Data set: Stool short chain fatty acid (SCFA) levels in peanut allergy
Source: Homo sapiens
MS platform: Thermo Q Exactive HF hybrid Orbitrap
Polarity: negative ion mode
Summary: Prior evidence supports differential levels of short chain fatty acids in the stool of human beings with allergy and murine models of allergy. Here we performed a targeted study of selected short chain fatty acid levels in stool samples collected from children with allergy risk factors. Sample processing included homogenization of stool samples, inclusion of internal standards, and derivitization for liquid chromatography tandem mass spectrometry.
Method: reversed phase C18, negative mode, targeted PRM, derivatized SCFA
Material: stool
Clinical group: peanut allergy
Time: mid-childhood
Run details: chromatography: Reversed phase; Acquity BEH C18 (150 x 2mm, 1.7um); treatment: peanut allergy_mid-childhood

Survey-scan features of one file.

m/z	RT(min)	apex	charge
153.9811	6.84	4.7e3	-
324.9085	6.84	4.7e3	-
165.9300	6.84	5.3e3	-
193.9263	6.84	4.9e3	-
180.0409	6.85	7.1e3	-
392.8702	6.85	1.1e4	-
273.9236	6.85	1.0e4	-
271.0504	6.85	8.4e3	-
192.9322	6.85	6.6e3	-
199.0584	6.85	6.3e3	-
178.9935	6.85	4.6e3	-
252.9036	6.86	1.8e4	-
435.8947	6.86	6.9e3	-
294.8854	6.86	1.3e4	-
165.0186	6.86	8.0e3	-
207.8774	6.86	7.1e3	-
395.9090	6.87	1.8e4	-
343.8675	6.87	1.6e4	-
384.8754	6.87	1.1e4	-
194.9883	6.87	8.9e3	-
453.9270	6.87	6.7e3	-
181.0165	6.87	1.2e4	-
337.9695	6.88	2.9e4	-
297.1367	6.88	2.3e4	-
415.9859	6.88	2.0e4	-
424.0193	6.89	3.2e4	-
356.0319	6.89	2.7e4	-
311.0815	6.89	2.2e4	-
304.1446	6.89	1.8e4	-
277.0971	6.89	1.7e4	-
483.1355	6.90	3.1e4	-
359.0354	6.90	2.7e4	-
313.9906	6.90	2.7e4	-
383.0174	6.90	2.3e4	-
252.0751	6.90	1.9e4	-
484.1236	6.90	1.3e4	-
258.1036	6.90	3.2e4	-
310.9985	6.90	2.0e4	-
305.0009	6.90	1.9e4	-
339.9663	6.90	1.9e4	-
411.8940	6.90	1.7e4	-
354.0326	6.90	1.6e4	-
343.0625	6.90	1.4e4	-
289.1206	6.91	3.1e4	-
169.0914	6.91	2.6e4	-
197.1089	6.91	2.1e4	-
317.1519	6.91	2.1e4	-
320.0239	6.91	2.0e4	-
349.0795	6.91	1.7e4	-
163.9406	6.91	1.4e4	-
180.9291	6.91	1.4e4	-
178.0252	6.91	1.4e4	-
211.0915	6.91	2.9e4	-
349.9952	6.91	2.0e4	-
466.1933	6.91	1.9e4	-
331.0404	6.91	1.9e4	-
173.0813	6.91	1.6e4	-
157.0499	6.91	1.3e4	-
246.9365	6.92	3.2e4	-
379.9223	6.92	2.3e4	-
288.9535	6.92	2.2e4	-
250.9649	6.92	1.8e4	-
286.9702	6.92	1.6e4	-
187.9413	6.93	1.4e4	-
204.9565	6.94	3.1e4	-
298.1047	6.94	2.6e4	-
165.0663	6.94	2.3e4	-
307.8564	6.94	2.0e4	-
200.9327	6.94	1.4e4	-
246.9653	6.94	1.5e4	-
388.8741	6.94	1.5e4	-
316.8749	6.94	1.1e4	-
259.9096	6.95	1.6e4	-
152.0457	6.95	1.6e4	-
314.9243	6.95	1.3e4	-
413.2010	6.95	1.1e4	-
160.8919	6.95	8.1e3	-
417.1535	6.95	2.8e4	-
245.0467	6.95	1.6e4	-
322.9045	6.95	1.3e4	-
495.8468	6.95	8.9e3	-
374.9070	6.96	3.1e4	-
244.9855	6.96	3.0e4	-
294.9855	6.96	1.4e4	-
182.8961	6.96	1.3e4	-
166.9260	6.96	1.1e4	-
306.0405	6.96	1.1e4	-
453.1303	6.96	2.6e4	-
305.9716	6.96	2.2e4	-
343.8675	6.96	1.3e4	-
296.0890	6.96	9.8e3	-
407.8728	6.96	9.1e3	-
190.8880	6.96	7.9e3	-
342.9667	6.96	1.9e4	-
308.9591	6.96	1.0e4	-
189.0528	6.96	7.1e3	-
289.9973	6.97	1.8e4	-
241.8826	6.97	1.6e4	-
307.9694	6.97	1.4e4	-
221.9027	6.97	1.2e4	-
204.9664	6.97	1.2e4	-
363.8763	6.97	5.8e3	-
193.9264	6.97	5.1e3	-
287.9993	6.97	1.6e4	-
211.0802	6.97	1.2e4	-
265.9109	6.97	1.2e4	-
229.8743	6.97	1.0e4	-
232.9446	6.98	1.3e4	-
159.0654	6.98	1.1e4	-
275.9064	6.98	1.0e4	-
333.8953	6.98	6.6e3	-
249.0304	6.98	5.6e3	-
343.8939	6.98	5.5e3	-
351.9012	6.98	8.4e3	-
323.9008	6.98	7.3e3	-
442.1299	6.98	7.1e3	-
384.8630	6.98	6.2e3	-
180.9120	6.98	5.1e3	-
247.9239	6.99	2.0e4	-
182.9211	6.99	1.1e4	-
342.9480	6.99	7.5e3	-
174.9964	6.99	2.6e4	-
174.9157	6.99	1.3e4	-
235.9902	6.99	1.3e4	-
181.0156	6.99	1.3e4	-
243.0106	6.99	9.1e3	-
417.9257	6.99	8.9e3	-
197.9227	6.99	8.7e3	-
218.9701	6.99	8.7e3	-
339.9091	6.99	8.5e3	-
235.8637	6.99	7.3e3	-
384.8755	6.99	6.2e3	-
173.1178	6.99	5.8e3	-
237.9076	6.99	5.7e3	-
166.0137	6.99	4.9e3	-
423.8437	6.99	4.7e3	-
325.9015	7.00	1.7e4	-
171.0657	7.00	1.6e4	-
350.9242	7.00	1.1e4	-
301.9347	7.00	7.8e3	-
166.9426	7.00	6.0e3	-
301.0310	7.00	5.4e3	-
422.9455	7.00	5.4e3	-
226.8995	7.00	5.1e3	-
392.8470	7.00	4.9e3	-
441.8934	7.00	4.8e3	-
240.9030	7.00	4.7e3	-
196.9466	7.00	1.1e4	-
321.9429	7.00	8.9e3	-
199.8991	7.00	8.5e3	-
223.9017	7.00	8.4e3	-
226.9275	7.00	7.9e3	-
400.9099	7.00	7.2e3	-
269.9065	7.00	6.9e3	-
214.9484	7.00	5.9e3	-
280.9384	7.00	5.3e3	-
167.0707	7.00	5.2e3	-
213.0555	7.01	1.1e4	-
181.9169	7.01	9.7e3	-
180.9307	7.01	6.2e3	-
240.9110	7.01	2.0e4	-
233.9468	7.01	1.5e4	-
157.0862	7.01	8.2e3	-
317.8926	7.02	5.8e3	-
184.8892	7.02	4.9e3	-
301.9186	7.03	2.1e4	-
201.9320	7.03	8.2e3	-
199.8986	7.03	7.7e3	-
209.8335	7.03	4.8e3	-
433.8374	7.03	4.7e3	-
182.9211	7.03	1.1e4	-
166.9072	7.03	8.3e3	-
241.8922	7.03	5.5e3	-
355.8937	7.03	5.1e3	-
290.9495	7.03	4.8e3	-
215.0096	7.04	2.5e4	-
254.9418	7.04	6.3e3	-
162.8384	7.04	5.1e3	-
264.9095	7.04	5.0e3	-
184.9498	7.04	4.8e3	-
335.1003	7.04	1.1e4	-
166.0137	7.04	5.9e3	-
170.8703	7.05	7.6e3	-
235.9625	7.05	5.5e3	-
356.9246	7.05	4.8e3	-
300.9859	7.05	4.6e3	-
244.9479	7.05	1.6e4	-
375.8441	7.05	9.2e3	-
420.8602	7.05	5.0e3	-
421.8427	7.05	4.7e3	-
207.9185	7.06	1.0e4	-
405.8769	7.06	8.3e3	-
156.9868	7.06	5.9e3	-
220.9127	7.06	5.4e3	-
342.8253	7.06	4.8e3	-
478.1256	7.06	7.4e3	-
402.8993	7.06	5.9e3	-
276.9225	7.06	5.7e3	-
267.8871	7.06	4.7e3	-
199.8992	7.07	8.6e3	-
